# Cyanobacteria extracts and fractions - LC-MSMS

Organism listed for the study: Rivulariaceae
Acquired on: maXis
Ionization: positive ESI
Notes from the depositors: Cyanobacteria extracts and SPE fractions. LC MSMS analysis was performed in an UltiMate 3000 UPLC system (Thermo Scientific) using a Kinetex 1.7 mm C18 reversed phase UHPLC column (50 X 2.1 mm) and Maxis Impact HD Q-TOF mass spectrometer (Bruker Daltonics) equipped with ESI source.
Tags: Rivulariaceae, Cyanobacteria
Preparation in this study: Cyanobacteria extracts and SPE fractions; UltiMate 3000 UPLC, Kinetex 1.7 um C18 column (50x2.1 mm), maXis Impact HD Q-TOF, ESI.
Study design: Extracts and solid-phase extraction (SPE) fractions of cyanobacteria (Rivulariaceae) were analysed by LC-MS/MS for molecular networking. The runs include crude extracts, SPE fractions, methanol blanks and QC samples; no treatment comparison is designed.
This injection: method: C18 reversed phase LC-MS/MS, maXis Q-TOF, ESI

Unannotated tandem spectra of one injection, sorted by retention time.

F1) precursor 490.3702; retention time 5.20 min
main peaks (>25%): 104.076 132.075 490.370 | other peaks (<25%): 105.079 178.085

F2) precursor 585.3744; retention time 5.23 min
main peaks (>25%): 585.372 | other peaks (<25%): 149.048 191.060 208.065 228.095 279.086 283.084 438.341 465.327 482.367 526.354 541.347 542.356 543.350

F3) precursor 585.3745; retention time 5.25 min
main peaks (>25%): 585.374 | other peaks (<25%): 144.041 151.039 191.060 227.082 239.086 480.316 483.392 525.324 541.345 542.348 558.008 582.356 583.394

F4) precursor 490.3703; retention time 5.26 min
main peaks (>25%): 104.076 490.369 | other peaks (<25%): 86.063 132.073 133.075 178.083 182.963 331.142

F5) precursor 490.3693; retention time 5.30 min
main peaks (>25%): 104.076 490.369 | other peaks (<25%): 105.080 132.075

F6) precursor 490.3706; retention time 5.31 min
main peaks (>25%): 104.076 490.369 | other peaks (<25%): 105.079 132.075

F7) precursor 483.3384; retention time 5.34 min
main peaks (>25%): 483.338 | other peaks (<25%): 149.043 150.052 151.061 155.056 163.063 186.080 194.051 199.052 209.073 228.096 245.099 424.326 468.311

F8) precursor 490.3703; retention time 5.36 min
main peaks (>25%): 104.076 490.369 | other peaks (<25%): 105.079 132.074

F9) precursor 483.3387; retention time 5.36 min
main peaks (>25%): 483.337 | other peaks (<25%): 150.054 155.057 170.053 194.049 198.919 199.050 209.075 315.154 329.185 424.319

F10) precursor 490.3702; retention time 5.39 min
main peaks (>25%): 104.076 490.370 | other peaks (<25%): 105.079 132.075

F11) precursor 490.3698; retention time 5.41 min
main peaks (>25%): 104.076 490.370 | other peaks (<25%): 105.079 132.075

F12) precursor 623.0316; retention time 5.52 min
main peaks (>25%): 477.985 540.004 558.015 623.032 | other peaks (<25%): 289.930 331.943 351.951 353.946 393.963 413.969 415.966 455.983 475.989 541.005

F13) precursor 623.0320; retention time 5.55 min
main peaks (>25%): 477.985 540.003 558.015 623.032 | other peaks (<25%): 289.931 331.944 351.949 393.964 413.970 415.966 455.983 457.979 475.990 541.007

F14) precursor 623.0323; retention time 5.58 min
main peaks (>25%): 477.986 540.003 623.032 | other peaks (<25%): 289.931 331.942 351.951 393.962 413.969 415.965 455.981 457.979 475.989 541.007 558.014

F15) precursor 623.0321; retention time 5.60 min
main peaks (>25%): 477.985 540.004 558.015 623.032 | other peaks (<25%): 289.929 331.943 351.950 393.963 413.970 415.965 455.982 457.979 475.990 541.007

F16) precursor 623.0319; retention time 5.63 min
main peaks (>25%): 477.985 540.005 558.015 623.032 | other peaks (<25%): 289.930 331.944 351.950 373.957 393.963 413.969 415.967 455.983 475.990 541.009

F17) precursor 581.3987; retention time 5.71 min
main peaks (>25%): 121.072 151.051 157.077 165.066 171.095 173.109 221.135 235.131 489.333 490.335 581.398 | other peaks (<25%): 107.055 203.123 207.117

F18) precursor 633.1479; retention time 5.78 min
main peaks (>25%): 633.151 | other peaks (<25%): 404.815

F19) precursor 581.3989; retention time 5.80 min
main peaks (>25%): 104.076 165.066 169.081 195.101 207.121 233.113 489.334 490.333 581.401 | other peaks (<25%): 107.054 119.058 143.058 221.133 263.167

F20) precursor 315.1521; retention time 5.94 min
main peaks (>25%): 315.151 | other peaks (<25%): 91.018 105.040 107.056 109.069 110.946 119.056 122.984 133.073 135.091 159.095 167.022 177.067 197.113

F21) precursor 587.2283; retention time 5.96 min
main peaks (>25%): 587.228 | other peaks (<25%): 455.217 456.220 481.198 482.208 483.214 484.221 500.216 511.211 512.214 527.205 528.210 543.239 544.241

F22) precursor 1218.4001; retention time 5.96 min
main peaks (>25%): 549.175 550.179 551.177 591.186 609.198 610.201 | other peaks (<25%): 532.171 533.176 567.188 592.189 593.186 611.203 627.210 628.212

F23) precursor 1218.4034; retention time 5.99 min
main peaks (>25%): 549.176 550.178 591.188 609.198 610.202 | other peaks (<25%): 532.172 533.177 534.178 551.178 567.185 592.191 593.189 611.197 627.205

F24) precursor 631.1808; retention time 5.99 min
main peaks (>25%): 631.176 | other peaks (<25%): 188.894 348.887 355.060 478.193 504.158 555.157 599.155

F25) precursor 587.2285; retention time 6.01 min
main peaks (>25%): 587.228 | other peaks (<25%): 455.217 456.228 482.208 483.214 484.219 499.205 500.214 511.213 512.212 527.206 528.213 543.240 544.244

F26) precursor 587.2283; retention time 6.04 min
main peaks (>25%): 587.229 | other peaks (<25%): 455.219 456.226 482.208 483.214 484.217 500.218 511.214 512.214 527.208 528.206 543.237 544.248 558.015

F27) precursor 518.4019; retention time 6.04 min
main peaks (>25%): 104.076 518.403 | other peaks (<25%): 105.079 132.074

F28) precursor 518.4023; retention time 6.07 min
main peaks (>25%): 104.076 518.402 | other peaks (<25%): 105.079 132.077 180.911 276.923

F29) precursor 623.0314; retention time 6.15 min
main peaks (>25%): 477.986 540.004 558.015 623.032 | other peaks (<25%): 289.931 331.942 351.952 393.962 413.970 415.967 455.983 457.977 475.989 541.005

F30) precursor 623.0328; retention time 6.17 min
main peaks (>25%): 477.986 540.004 558.015 623.032 | other peaks (<25%): 331.944 351.953 353.946 393.963 413.970 415.964 455.983 457.978 475.989 541.007

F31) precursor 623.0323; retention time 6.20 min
main peaks (>25%): 477.986 540.004 558.015 623.032 | other peaks (<25%): 289.930 331.944 351.952 393.963 413.971 415.968 455.983 457.978 475.988 541.008

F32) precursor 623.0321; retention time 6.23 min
main peaks (>25%): 477.985 540.004 558.015 623.032 | other peaks (<25%): 289.930 331.943 351.951 393.963 413.970 415.966 455.982 457.979 475.989 541.004

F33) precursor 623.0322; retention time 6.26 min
main peaks (>25%): 477.985 540.004 558.015 623.032 | other peaks (<25%): 289.930 331.943 351.951 393.964 413.971 415.965 455.982 457.976 475.991 541.006

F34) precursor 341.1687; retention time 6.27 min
main peaks (>25%): 341.169 | other peaks (<25%): 71.915 164.998 183.011 193.033 201.022 202.031 205.035 211.041 223.049 241.060 251.077 263.078 269.091

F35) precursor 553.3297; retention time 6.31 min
main peaks (>25%): 121.072 143.060 145.075 157.077 169.078 171.094 181.079 183.095 197.111 209.112 211.129 225.146 237.147 553.328

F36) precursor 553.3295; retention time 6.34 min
main peaks (>25%): 121.072 143.059 157.077 169.078 171.094 181.079 183.095 196.103 197.111 209.111 211.129 235.130 237.147 553.329

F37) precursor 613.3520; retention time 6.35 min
main peaks (>25%): 121.073 133.074 145.074 149.071 157.077 169.077 171.095 173.110 197.112 211.129 223.130 235.130 237.146 553.328

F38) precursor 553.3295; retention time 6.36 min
main peaks (>25%): 119.056 121.072 143.059 157.076 169.078 171.093 181.079 195.097 196.104 197.112 209.112 211.129 221.115 553.329

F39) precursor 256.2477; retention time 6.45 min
main peaks (>25%): 256.247 | other peaks (<25%): 74.025 84.913 86.030 88.042 102.060

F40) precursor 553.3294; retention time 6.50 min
main peaks (>25%): 121.072 133.073 157.075 169.078 171.092 173.108 195.096 196.104 197.112 211.129 319.194 553.328 | other peaks (<25%): 121.037 207.100

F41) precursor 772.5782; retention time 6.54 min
main peaks (>25%): 772.575 | other peaks (<25%): 104.073 132.074 140.041 226.935 373.204 565.303

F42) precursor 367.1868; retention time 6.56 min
main peaks (>25%): 367.186 | other peaks (<25%): 122.983 146.988 159.010 169.028 188.016 189.036 219.043 227.039 231.049 237.062 267.080 277.095 311.121

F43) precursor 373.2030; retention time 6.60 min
main peaks (>25%): 373.203 | other peaks (<25%): 73.011 173.108 215.076 284.996 330.242 331.201 371.179

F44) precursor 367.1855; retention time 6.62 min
main peaks (>25%): 367.185 | other peaks (<25%): 97.935 104.969 175.007 179.016 187.007 188.014 191.012 192.023 209.028 214.030 229.106 255.067 338.226

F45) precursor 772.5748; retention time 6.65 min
main peaks (>25%): 772.576 | other peaks (<25%): 104.076 132.081 239.221 287.206 313.266 373.205 525.469 579.052

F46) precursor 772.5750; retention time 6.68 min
main peaks (>25%): 653.348 772.575 | other peaks (<25%): 104.075 132.076 140.042 313.256 373.206 575.331 609.298 635.335 654.343 655.373 667.257 691.296

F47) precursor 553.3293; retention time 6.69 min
main peaks (>25%): 121.036 121.072 133.074 145.076 157.076 169.077 171.094 196.104 197.111 209.112 211.129 225.146 319.194 553.329

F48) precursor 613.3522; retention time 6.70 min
main peaks (>25%): 121.072 149.070 157.077 171.093 196.105 197.109 211.130 225.145 235.132 319.194 553.330 554.334 | other peaks (<25%): 143.060 195.096

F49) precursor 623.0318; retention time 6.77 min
main peaks (>25%): 477.985 540.005 558.015 623.032 | other peaks (<25%): 289.930 331.942 351.950 393.963 413.969 415.964 455.982 457.978 475.990 541.009

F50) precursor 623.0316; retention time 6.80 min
main peaks (>25%): 477.985 540.004 558.015 623.031 | other peaks (<25%): 289.930 331.944 333.937 351.949 393.963 413.970 415.967 455.982 475.988 541.008

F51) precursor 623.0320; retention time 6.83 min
main peaks (>25%): 477.984 540.004 558.014 623.032 | other peaks (<25%): 289.931 331.943 351.951 393.963 413.970 415.966 455.983 457.979 475.989 541.007

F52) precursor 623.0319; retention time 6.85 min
main peaks (>25%): 477.985 540.004 558.015 623.031 | other peaks (<25%): 289.930 331.944 351.950 393.963 413.971 415.965 455.982 457.977 475.990 541.006

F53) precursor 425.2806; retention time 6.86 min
main peaks (>25%): 425.281 | other peaks (<25%): 90.943 184.870 220.916 367.178

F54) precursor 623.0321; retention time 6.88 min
main peaks (>25%): 477.985 540.004 558.016 623.031 | other peaks (<25%): 289.930 331.943 351.950 393.963 413.969 415.965 455.982 457.977 475.990 541.005

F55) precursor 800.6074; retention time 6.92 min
main peaks (>25%): 800.608 | other peaks (<25%): 104.075 132.073 226.934 394.873 544.357

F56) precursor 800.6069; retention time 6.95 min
main peaks (>25%): 800.611 | other peaks (<25%): 104.076 132.075 178.084 357.198

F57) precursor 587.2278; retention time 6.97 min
main peaks (>25%): 587.227 | other peaks (<25%): 456.225 481.198 482.203 483.212 484.228 485.223 511.209 512.214 527.207 529.219 531.234 543.237 544.242

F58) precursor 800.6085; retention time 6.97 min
main peaks (>25%): 104.075 800.611 | other peaks (<25%): 86.062 158.941 178.087 200.934 326.001 468.848

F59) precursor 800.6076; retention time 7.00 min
main peaks (>25%): 800.610 | other peaks (<25%): 104.075 132.071 164.893 756.640

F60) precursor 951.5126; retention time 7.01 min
main peaks (>25%): 951.515 | other peaks (<25%): 347.084 405.127 515.258 677.316 678.322 679.318 789.458
